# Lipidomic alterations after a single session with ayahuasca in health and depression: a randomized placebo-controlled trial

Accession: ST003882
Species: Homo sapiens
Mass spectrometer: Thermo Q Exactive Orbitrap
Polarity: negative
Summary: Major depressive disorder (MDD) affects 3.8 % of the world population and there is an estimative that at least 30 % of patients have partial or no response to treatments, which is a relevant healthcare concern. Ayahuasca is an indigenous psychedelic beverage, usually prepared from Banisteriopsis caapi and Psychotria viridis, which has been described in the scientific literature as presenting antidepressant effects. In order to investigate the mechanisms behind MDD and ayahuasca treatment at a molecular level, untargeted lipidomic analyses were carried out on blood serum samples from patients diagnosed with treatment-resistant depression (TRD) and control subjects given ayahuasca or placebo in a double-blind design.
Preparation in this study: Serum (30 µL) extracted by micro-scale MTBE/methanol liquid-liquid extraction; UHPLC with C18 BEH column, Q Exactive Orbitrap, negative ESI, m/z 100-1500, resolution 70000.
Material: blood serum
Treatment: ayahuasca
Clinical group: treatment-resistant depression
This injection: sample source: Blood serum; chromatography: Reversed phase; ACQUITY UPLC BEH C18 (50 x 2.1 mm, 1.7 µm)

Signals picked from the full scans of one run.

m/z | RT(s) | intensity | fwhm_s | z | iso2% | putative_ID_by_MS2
289.9084 | 48 | 8.3e5 | 3 | - | - |
334.8965 | 48 | 7.1e5 | 3 | - | - |
290.9056 | 48 | 6.2e5 | 4 | - | - |
270.8984 | 48 | 5.8e5 | 3 | - | - |
200.9451 | 48 | 5.2e5 | 4 | - | - |
346.8785 | 49 | 8.8e5 | 3 | - | - |
328.9587 | 49 | 7.6e5 | 4 | 1 | 33 |
119.9470 | 50 | 2.0e6 | 7 | - | - |
121.9440 | 50 | 7.1e5 | 7 | - | - |
142.0201 | 51 | 2.6e6 | 6 | - | - |
146.0458 | 52 | 5.1e5 | 7 | - | - | C5H8NO4-
293.1758 | 53 | 3.1e6 | 5 | 1 | 2 |
174.0019 | 54 | 5.4e5 | 4 | - | - |
171.0274 | 55 | 8.4e5 | 8 | - | - |
314.9281 | 56 | 1.2e6 | 218 | - | - |
374.8944 | 56 | 6.7e5 | 65 | - | - |
215.0327 | 57 | 2.1e7 | 5 | 1 | 33 |
179.0560 | 57 | 6.7e6 | 4 | 1 | 1 |
242.0516 | 57 | 4.9e6 | 5 | 1 | 2 | C6H12NO9-
269.0879 | 57 | 1.0e6 | 5 | 1 | - | C9H17O9-
119.0350 | 57 | 9.1e5 | 4 | - | - |
113.0244 | 57 | 8.0e5 | 5 | - | - |
143.0348 | 57 | 7.0e5 | 5 | - | - |
101.0244 | 57 | 6.9e5 | 4 | - | - | C4H5O3-
161.0455 | 58 | 1.3e6 | 5 | - | - |
239.0771 | 58 | 9.9e5 | 4 | 1 | - |
223.0822 | 58 | 6.0e5 | 5 | - | - | C8H15O7-
124.0073 | 59 | 4.7e5 | 4 | - | - |
305.0232 | 59 | 1.9e6 | 34 | 1 | - |
387.0261 | 59 | 5.6e5 | 29 | - | - |
297.1528 | 59 | 5.4e5 | 5 | 1 | - |
265.1479 | 59 | 4.7e5 | 4 | - | - |
151.0399 | 62 | 5.7e5 | 7 | - | - |
435.2022 | 62 | 2.5e6 | 5 | 1 | 6 |
297.1342 | 63 | 7.8e5 | 5 | 1 | - | C15H21O6-
180.0666 | 64 | 9.4e5 | 7 | - | - |
477.2128 | 65 | 7.1e5 | 5 | 1 | - |
311.1686 | 65 | 1.3e6 | 8 | 1 | - |
203.0826 | 67 | 1.1e6 | 7 | 1 | - |
130.0873 | 69 | 2.4e6 | 8 | 1 | - |
164.0716 | 69 | 1.2e6 | 8 | 1 | - | C9H10NO2-
212.0903 | 69 | 4.8e5 | 7 | - | - |
116.0717 | 71 | 7.2e5 | 9 | - | - | C5H10NO2-
114.0560 | 72 | 5.3e5 | 5 | - | - |
325.1841 | 73 | 1.8e6 | 7 | 1 | - | C18H29O3S-
145.0618 | 73 | 1.3e6 | 10 | - | - | C5H9N2O3-
230.0393 | 73 | 4.7e5 | 10 | - | - |
179.0713 | 74 | 5.5e5 | 5 | - | - |
154.9473 | 82 | 6.3e6 | 226 | - | - |
339.1997 | 82 | 1.1e6 | 8 | 1 | 8 |
473.2178 | 84 | 1.4e6 | 15 | 1 | 7 |
156.9907 | 85 | 4.6e6 | 20 | 1 | 7 |
211.0876 | 87 | 7.4e5 | 5 | - | - |
448.1741 | 93 | 1.7e6 | 5 | 1 | 6 |
445.1995 | 93 | 1.0e6 | 5 | 1 | - |
421.1551 | 93 | 8.8e5 | 5 | 1 | 30 |
233.1033 | 95 | 1.3e6 | 5 | 1 | 7 |
293.1245 | 95 | 4.8e5 | 5 | - | - |
310.9020 | 102 | 1.8e6 | 66 | - | - |
167.9316 | 104 | 3.3e6 | 54 | - | - |
468.2815 | 104 | 9.8e5 | 52 | - | - |
292.8915 | 105 | 1.4e6 | 65 | - | - |
209.9689 | 106 | 4.6e5 | 52 | - | - |
391.9082 | 109 | 4.9e5 | 47 | - | - |
292.9459 | 109 | 4.8e5 | 63 | - | - |
169.9287 | 111 | 1.0e6 | 54 | - | - |
146.9659 | 112 | 2.0e7 | 55 | - | - |
418.9127 | 113 | 7.1e5 | 8 | - | - |
276.9428 | 114 | 8.6e5 | 7 | - | - |
485.0028 | 114 | 5.7e5 | 5 | 1 | - |
463.0124 | 114 | 4.8e5 | 7 | - | - |
141.0169 | 115 | 2.7e8 | 7 | 1 | 1 |
305.0229 | 115 | 4.8e7 | 4 | 1 | 2 |
387.0260 | 115 | 3.4e7 | 4 | 1 | 2 |
223.0198 | 115 | 3.2e7 | 5 | 1 | 1 |
469.0290 | 115 | 1.5e7 | 4 | 1 | 2 |
127.0012 | 115 | 7.8e6 | 7 | 1 | - |
551.0321 | 115 | 7.7e6 | 4 | 1 | 4 |
633.0352 | 115 | 3.5e6 | 4 | 1 | - |
373.0102 | 115 | 3.0e6 | 4 | 1 | - |
291.0075 | 115 | 2.8e6 | 5 | 1 | - |
254.9610 | 115 | 2.7e6 | 15 | - | - |
715.0385 | 115 | 1.8e6 | 3 | 1 | - |
455.0135 | 115 | 1.7e6 | 4 | 1 | - |
358.9458 | 115 | 1.7e6 | 7 | 1 | 6 |
440.9489 | 115 | 1.4e6 | 5 | 1 | - |
143.9912 | 115 | 1.3e6 | 5 | - | - |
537.0164 | 115 | 1.3e6 | 4 | - | - |
336.9640 | 115 | 1.3e6 | 7 | 1 | - |
209.0042 | 115 | 1.1e6 | 5 | 1 | - |
418.9669 | 115 | 1.1e6 | 7 | 1 | - |
345.0152 | 115 | 1.1e6 | 5 | 1 | - |
116.9725 | 115 | 9.0e5 | 9 | - | - |
402.9998 | 115 | 8.9e5 | 5 | 1 | - |
381.0090 | 115 | 8.8e5 | 7 | - | - |
522.9520 | 115 | 8.6e5 | 5 | 1 | - |
427.0184 | 115 | 7.4e5 | 4 | - | - |
619.0194 | 115 | 7.0e5 | 4 | - | - |
500.9158 | 115 | 6.9e5 | 7 | 1 | - |
362.9817 | 115 | 6.2e5 | 5 | - | - |
604.9553 | 115 | 6.0e5 | 4 | 1 | - |
500.9699 | 115 | 5.7e5 | 5 | 1 | - |
263.0125 | 115 | 5.3e5 | 5 | - | - |
444.9846 | 115 | 4.9e5 | 4 | - | - |
127.9965 | 115 | 4.9e5 | 5 | - | - |
200.9450 | 115 | 4.6e5 | 9 | - | - |
320.9968 | 116 | 8.3e5 | 7 | - | - |
396.9306 | 117 | 1.0e6 | 10 | 1 | 10 |
336.9096 | 117 | 5.1e5 | 10 | 1 | - |
146.9659 | 119 | 2.1e7 | 209 | - | - |
119.9470 | 120 | 1.1e6 | 209 | - | - |
277.2173 | 125 | 1.1e6 | 8 | 1 | - |
121.0295 | 128 | 8.1e5 | 50 | - | - |
227.2016 | 131 | 3.5e6 | 7 | 1 | - |
327.2328 | 134 | 9.4e5 | 5 | 1 | - |
156.9907 | 138 | 5.4e6 | 8 | 1 | 7 |
253.2173 | 148 | 2.3e6 | 7 | 1 | - |
303.2329 | 159 | 2.4e6 | 7 | 1 | 2 |
232.9245 | 165 | 5.8e6 | 184 | - | - |
310.9020 | 165 | 1.8e6 | 161 | - | - |
292.8915 | 165 | 1.8e6 | 164 | - | - |
205.1596 | 165 | 5.7e5 | 6 | 1 | - |
233.9241 | 168 | 8.1e5 | 180 | - | - |
234.9214 | 173 | 5.7e5 | 143 | - | - |
279.2329 | 176 | 1.3e7 | 7 | 1 | 2 |
361.2360 | 176 | 5.0e5 | 7 | 1 | - |
375.2207 | 177 | 4.8e5 | 7 | 1 | - |
374.8944 | 179 | 7.0e5 | 87 | - | - |
370.8686 | 180 | 8.0e5 | 124 | - | - |
292.9459 | 180 | 5.5e5 | 141 | - | - |
301.1659 | 188 | 4.3e6 | 6 | 1 | 7 |
361.1871 | 188 | 4.2e6 | 6 | 1 | 7 |
169.9288 | 198 | 1.2e6 | 206 | - | - |
300.0095 | 202 | 5.7e5 | 56 | - | - |
220.9958 | 204 | 1.6e6 | 61 | - | - |
456.9953 | 204 | 7.7e5 | 43 | - | - |
217.0139 | 204 | 4.8e5 | 50 | - | - |
238.9895 | 205 | 6.5e5 | 23 | - | - |
313.9309 | 205 | 2.5e6 | 184 | - | - |
219.0069 | 205 | 8.0e5 | 61 | - | - |
210.9317 | 205 | 7.3e5 | 357 | - | - |
237.9923 | 206 | 6.2e5 | 21 | - | - |
201.0255 | 207 | 2.5e7 | 26 | 1 | 14 |
236.9921 | 207 | 4.3e6 | 26 | - | - |
202.9874 | 207 | 3.2e6 | 258 | - | - |
374.9921 | 207 | 2.9e6 | 32 | - | - |
283.0286 | 207 | 2.5e6 | 23 | - | - |
254.9486 | 207 | 2.2e6 | 27 | - | - |
359.0146 | 207 | 2.1e6 | 17 | - | - |
187.0098 | 207 | 9.8e5 | 23 | 1 | - |
217.0389 | 207 | 6.9e5 | 46 | - | - |
218.9991 | 207 | 5.6e5 | 43 | - | - |
216.9919 | 207 | 4.9e5 | 61 | - | - |
218.0062 | 208 | 4.9e6 | 95 | - | - |
270.9261 | 208 | 6.4e5 | 46 | - | - |
286.9120 | 210 | 2.0e6 | 186 | - | - |
288.9090 | 210 | 9.2e5 | 184 | - | - |
364.8890 | 211 | 6.2e5 | 160 | - | - |
208.9346 | 213 | 1.9e6 | 359 | - | - |
355.9777 | 220 | 4.7e5 | 203 | - | - |
361.2596 | 227 | 8.5e5 | 7 | 1 | - | C19H37O6-
235.9535 | 233 | 1.2e6 | 203 | - | - |
391.9081 | 235 | 9.7e5 | 145 | - | - |
255.2329 | 236 | 2.7e7 | 8 | 1 | 2 |
351.2208 | 236 | 9.7e5 | 7 | 1 | - |
337.2360 | 236 | 8.8e5 | 7 | 1 | - |
209.9690 | 243 | 5.1e5 | 206 | - | - |
281.2486 | 264 | 1.9e7 | 7 | 1 | 2 |
377.2363 | 264 | 8.0e5 | 6 | 1 | - |
363.2517 | 264 | 7.0e5 | 7 | 1 | - |
167.9317 | 293 | 3.5e6 | 207 | - | - |
269.2487 | 293 | 1.2e6 | 7 | 1 | - |
375.1847 | 310 | 7.9e5 | 6 | 1 | 11 |
695.3119 | 313 | 5.6e6 | 6 | 1 | 9 |
389.2910 | 313 | 4.3e6 | 6 | 1 | 3 |
112.9856 | 325 | 1.2e6 | 46 | - | - |
519.2788 | 325 | 1.0e6 | 7 | 1 | 6 |
489.2475 | 325 | 7.4e5 | 9 | - | - |
444.2622 | 325 | 7.3e5 | 7 | - | - |
540.3211 | 325 | 4.9e5 | 8 | 1 | - |
353.0138 | 326 | 7.9e5 | 7 | 1 | 38 |
389.2910 | 327 | 1.1e8 | 6 | 1 | 3 |
365.2463 | 327 | 1.0e7 | 5 | 1 | 32 |
375.2753 | 327 | 2.5e6 | 6 | 1 | - |
380.0326 | 327 | 5.2e5 | 7 | 1 | - |
441.2629 | 327 | 8.1e6 | 7 | 1 | 37 |
578.3463 | 336 | 9.0e5 | 8 | 1 | 7 |
169.9288 | 341 | 1.1e6 | 119 | - | - |
283.2642 | 349 | 2.5e7 | 7 | 1 | 2 |
365.2671 | 349 | 9.8e5 | 7 | 1 | - |
391.9081 | 349 | 4.9e5 | 119 | - | - |
379.2520 | 349 | 9.6e5 | 7 | 1 | - |
554.3462 | 383 | 8.7e5 | 10 | - | - |
209.9690 | 405 | 4.8e5 | 118 | - | - |
555.3496 | 422 | 1.9e6 | 12 | 1 | - |
636.3494 | 423 | 5.2e5 | 11 | 1 | - |
554.3462 | 424 | 6.7e6 | 12 | - | - |
417.3222 | 426 | 2.6e6 | 7 | 1 | 5 | C23H45O6-
146.9659 | 428 | 1.9e7 | 160 | 1 | 1 |
167.9317 | 430 | 3.6e6 | 119 | - | - |
